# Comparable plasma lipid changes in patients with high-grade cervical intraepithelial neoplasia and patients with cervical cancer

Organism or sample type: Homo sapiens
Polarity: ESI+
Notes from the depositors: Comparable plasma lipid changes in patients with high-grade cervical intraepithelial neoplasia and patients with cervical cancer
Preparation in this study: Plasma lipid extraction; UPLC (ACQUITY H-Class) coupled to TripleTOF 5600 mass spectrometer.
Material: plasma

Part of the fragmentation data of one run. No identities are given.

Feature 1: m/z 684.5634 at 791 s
abundant: [684.5677 684.5603]
less abundant: [667.5443 429.0942]
low abundance: [115.0067]

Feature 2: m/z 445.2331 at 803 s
abundant: [445.2372 445.2282]
less abundant: [429.1081 429.0818 341.0230 59.0666 59.0623]
low abundance: [428.3738]

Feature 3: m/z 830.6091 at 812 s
abundant: [830.6760 830.6637 830.6556 830.6475 830.6393 830.6312 830.6230 830.6149 830.6067 830.5905]

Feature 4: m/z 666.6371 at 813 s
abundant: [666.6420 666.6346]
low abundance: [648.5951]

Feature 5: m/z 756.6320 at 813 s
abundant: [756.6370 756.6254 738.6269]
less abundant: [738.6384 738.6116 738.6039 594.5788]

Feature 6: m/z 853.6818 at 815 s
abundant: [853.6912 853.6705]
less abundant: [848.6581]

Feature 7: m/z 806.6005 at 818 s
abundant: [806.5997]
less abundant: [780.6055]

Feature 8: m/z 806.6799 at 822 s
abundant: [806.6801]
less abundant: [748.6180]

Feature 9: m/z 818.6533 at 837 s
abundant: [818.6774 818.6613 818.6451 818.6329 818.6249 818.6127 818.6047]
less abundant: [818.6936 818.5966 818.5359]

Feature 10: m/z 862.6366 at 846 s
abundant: [862.6478 862.6354]
low abundance: [860.0064 845.7340 832.6611]

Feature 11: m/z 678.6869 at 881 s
abundant: [678.6940 678.6830]
low abundance: [660.6144 339.3134 269.0027 102.1276 59.0665 59.0600]

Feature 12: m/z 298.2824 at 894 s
abundant: [298.2808]
less abundant: [266.2640 266.2525 266.2479 256.9656 248.2463]

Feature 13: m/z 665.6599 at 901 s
abundant: [665.6650 665.6577 647.6746 647.6602 647.6494 647.6387 647.6315]
less abundant: [647.6818]

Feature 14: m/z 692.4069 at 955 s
abundant: [692.4032 414.2765 414.2679 414.2592 413.2735 413.2620 413.2505 301.1421]
less abundant: [302.1408]

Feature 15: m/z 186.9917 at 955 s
abundant: [186.9920 186.9881 169.9690 169.9635]
less abundant: [169.9580 145.0994 127.9535 104.9932 88.0259]

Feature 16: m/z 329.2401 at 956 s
abundant: [329.2446 329.2395 252.9992 174.9938]
less abundant: [252.9880 251.0031 176.9881 174.9863 98.9839]

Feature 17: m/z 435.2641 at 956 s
abundant: [435.2790 435.2701 435.2642 435.2583 435.2524]
less abundant: [435.3792 435.3438 435.2878 435.2170 435.0815]

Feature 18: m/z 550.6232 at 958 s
abundant: [550.6286 550.6220]
less abundant: [533.8727]

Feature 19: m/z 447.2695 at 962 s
abundant: [447.3501 447.3412 447.2784 447.2694 447.2635 447.2515 447.2455 447.2396 447.2216 447.1021]

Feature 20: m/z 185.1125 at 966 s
abundant: [185.1130]
less abundant: [167.1077 142.9782 142.9647 126.0906 126.0826 84.0825 84.0799]

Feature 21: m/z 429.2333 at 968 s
abundant: [429.2371 429.2312]
less abundant: [173.0329 59.0642]

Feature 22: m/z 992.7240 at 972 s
abundant: [992.9585 992.9496 992.9362 992.9184 992.9095 992.7849 992.7670 992.7493 992.7314 992.7136]

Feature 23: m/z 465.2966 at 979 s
abundant: [465.2927]
less abundant: [448.1069 448.0890 407.2384 407.2156 405.2308 181.0201]

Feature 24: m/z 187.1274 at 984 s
abundant: [187.1290 187.1252 169.9689 169.9633 127.9533 104.9944]
less abundant: [145.0924 104.9901 88.0244]

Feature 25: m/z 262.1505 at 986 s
abundant: [203.1582 173.0925 171.9623 165.1662 164.0604 161.0683 158.0468 114.1307 71.0934 59.0665]

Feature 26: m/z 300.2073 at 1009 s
abundant: [300.2037 283.1789 283.1742 283.1671]
less abundant: [283.2717 283.1908 242.0607 177.1082 133.0927 133.0862]

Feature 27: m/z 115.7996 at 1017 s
abundant: [74.0978]
low abundance: [72.0819]

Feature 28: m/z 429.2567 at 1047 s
abundant: [429.2546]
less abundant: [371.1547 341.0204 59.0697]

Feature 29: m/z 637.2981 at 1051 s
abundant: [637.5428 637.5107 637.4786 637.4714 637.4643 637.4501 637.3217 637.3038 637.2967 637.2859]

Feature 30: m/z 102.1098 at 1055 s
abundant: [74.0995 74.0970 60.0831 60.0480]
less abundant: [72.0799 58.0698]

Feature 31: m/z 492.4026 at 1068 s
abundant: [492.4081 492.3987 102.1320 102.1278 102.1249]
less abundant: [434.2691]
low abundance: [391.2744]

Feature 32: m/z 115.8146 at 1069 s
abundant: [74.0979]
low abundance: [72.0819]

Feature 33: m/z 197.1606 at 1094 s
abundant: [197.1640 155.0824 113.0347]
less abundant: [152.9257]

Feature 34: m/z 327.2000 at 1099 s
abundant: [251.0034 250.9967 174.9921]
less abundant: [98.9867]

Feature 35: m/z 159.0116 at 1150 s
abundant: [98.9756 98.9728]
less abundant: [159.0130 98.9812]
low abundance: [141.0034 99.9803 99.0079 54.9882]

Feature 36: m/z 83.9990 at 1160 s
abundant: [56.0674 56.0600]

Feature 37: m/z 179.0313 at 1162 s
abundant: [179.0316 120.9854 120.9792]
less abundant: [136.9377 136.0298 120.0470 119.0830 119.0506 59.0665 58.0663]
